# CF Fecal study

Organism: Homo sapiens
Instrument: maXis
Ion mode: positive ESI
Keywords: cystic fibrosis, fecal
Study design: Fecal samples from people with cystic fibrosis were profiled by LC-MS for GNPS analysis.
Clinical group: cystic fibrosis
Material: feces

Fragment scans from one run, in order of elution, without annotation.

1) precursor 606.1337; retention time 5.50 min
strong (>30%): 102.066 124.079 133.085 177.111 601.626 601.876 602.126 606.134
medium (5-30%): 146.093 221.137 243.149 597.370 597.868 602.378

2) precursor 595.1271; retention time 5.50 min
strong (>30%): 133.085 177.111 590.620 590.869 591.121 595.126
medium (5-30%): 102.066 124.080 155.096 199.125 221.137 243.150 586.610 591.369

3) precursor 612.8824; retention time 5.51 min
strong (>30%): 102.067 124.080 133.085 155.098 177.111 221.137 612.883
medium (5-30%): 146.091 199.125 243.149 295.691 314.863 608.376 608.624

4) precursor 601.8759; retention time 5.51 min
strong (>30%): 102.067 124.079 133.085 155.098 177.111 199.124 221.136 243.150
medium (5-30%): 146.092 265.163 317.702 349.893 597.614 601.873

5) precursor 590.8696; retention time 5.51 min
strong (>30%): 124.079 133.085 177.112 221.136
medium (5-30%): 102.066 155.098 168.104 265.165 295.693 300.188 314.865 332.967 354.984 397.241

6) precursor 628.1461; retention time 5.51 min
strong (>30%): 102.067 124.080 133.086 177.111 623.637 623.891 624.141 624.391 628.146
medium (5-30%): 146.092 155.097 619.632 619.883 624.643

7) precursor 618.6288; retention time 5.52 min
strong (>30%): 102.066 124.079 133.085 177.111 612.634 612.883 613.133 613.385 616.888
medium (5-30%): 146.093 155.098 221.137 608.375 608.876

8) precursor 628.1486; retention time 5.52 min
strong (>30%): 102.067 124.080 133.086 177.112 623.641 623.892 624.143 628.148
medium (5-30%): 146.093 155.098 221.138 619.633 624.393 624.642

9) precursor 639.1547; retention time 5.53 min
strong (>30%): 133.086 177.112 634.646 634.898 635.149 639.155
medium (5-30%): 102.067 124.080 146.093 155.099 221.138 630.639 635.399 635.649

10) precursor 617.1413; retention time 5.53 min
strong (>30%): 102.067 124.079 133.086 177.111 221.137 608.628 612.632 612.884 613.135 613.386 617.144
medium (5-30%): 155.098 608.373 608.877

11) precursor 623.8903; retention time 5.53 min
strong (>30%): 102.066 124.079 133.085 177.111 221.138 623.890
medium (5-30%): 146.092 155.098 199.123 265.163 309.190 619.383 619.633 619.883

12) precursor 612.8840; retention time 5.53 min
strong (>30%): 102.067 133.085 146.092 177.112 221.137 612.886
medium (5-30%): 124.079 155.099 243.151 265.163 300.190 317.701 339.714 608.627

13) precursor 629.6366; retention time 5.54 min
strong (>30%): 102.067 124.079 133.085 177.111 623.639 623.891 624.142 627.897
medium (5-30%): 146.093 155.098 221.138 619.634 619.882 624.390

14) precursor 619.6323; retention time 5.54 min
strong (>30%): 102.067 124.080 133.085 177.112 221.137 612.634 613.131 617.390 617.642
medium (5-30%): 146.091 612.883 613.380 616.890 617.143

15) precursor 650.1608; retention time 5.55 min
strong (>30%): 133.086 177.111 645.652 645.903 646.154 650.161
medium (5-30%): 102.067 124.080 146.093 155.098 221.138 641.394 646.404 646.652

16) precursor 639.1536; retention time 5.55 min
strong (>30%): 102.067 124.080 133.085 177.111 634.646 634.897 635.148 635.397 639.153
medium (5-30%): 146.092 155.098 221.136 630.387 635.649

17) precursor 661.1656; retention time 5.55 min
strong (>30%): 133.086 177.111 656.658 656.909 657.160 661.167
medium (5-30%): 102.067 124.080 146.093 155.098 221.137 652.652 657.410 657.660

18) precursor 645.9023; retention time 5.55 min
strong (>30%): 102.067 124.079 133.085 177.111 645.904
medium (5-30%): 117.091 146.093 155.098 199.124 221.135 243.150 265.163 641.394 641.644

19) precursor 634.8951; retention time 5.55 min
strong (>30%): 102.067 124.079 133.085 177.111 221.137 634.894
medium (5-30%): 146.092 155.096 199.125 243.151 265.163 300.190 630.385 630.638

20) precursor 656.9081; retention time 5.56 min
strong (>30%): 102.066 124.080 133.085 177.112 656.909
medium (5-30%): 146.093 155.097 168.107 199.124 221.137 243.151 265.162 652.405 652.649

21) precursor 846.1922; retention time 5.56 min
strong (>30%): 133.084 177.111 221.137 846.193
medium (5-30%): 102.066 124.080 146.093 155.095 168.105 175.098 178.110 199.126 210.116 265.165

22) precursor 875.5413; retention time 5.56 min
strong (>30%): 133.085 177.111 875.543
medium (5-30%): 102.067 124.080 131.067 134.089 146.092 155.098 168.105 175.096 199.124 221.138 265.161

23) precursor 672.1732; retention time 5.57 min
strong (>30%): 133.086 177.112 667.665 667.916 668.166 672.174
medium (5-30%): 102.067 124.080 146.093 155.098 199.124 221.137 668.416 668.667

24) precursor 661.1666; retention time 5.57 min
strong (>30%): 133.086 177.112 656.657 656.909 657.159 661.166
medium (5-30%): 102.067 124.080 146.093 155.098 221.137 652.399 657.412 657.661

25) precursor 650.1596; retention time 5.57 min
strong (>30%): 102.066 124.080 133.085 146.092 177.111 645.651 645.902 646.153 646.402 650.158
medium (5-30%): 155.098 221.137 641.396 646.651

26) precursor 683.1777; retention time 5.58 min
strong (>30%): 133.086 177.111 678.671 678.922 679.172 683.180
medium (5-30%): 102.067 124.080 146.093 155.098 221.137 679.424 679.678
weak (<5%): 679.921

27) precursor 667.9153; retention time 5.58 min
strong (>30%): 102.067 124.079 133.085 177.111 221.137 667.913
medium (5-30%): 146.092 155.097 199.122 243.149 265.163 663.407 663.659 663.907

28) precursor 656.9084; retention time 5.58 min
strong (>30%): 102.066 124.079 133.085 177.111 656.909
medium (5-30%): 146.093 155.099 199.123 221.137 243.150 265.163 295.690 361.730 652.650

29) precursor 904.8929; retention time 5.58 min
strong (>30%): 133.085 177.111 904.894
medium (5-30%): 102.066 124.079 131.068 146.092 155.097 168.105 175.095 190.119 199.124 221.138 899.553

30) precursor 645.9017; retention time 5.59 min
strong (>30%): 124.079 133.086 146.093 177.111 221.137 243.150 645.904
medium (5-30%): 102.066 155.097 199.124 265.162 295.692 335.214 339.714
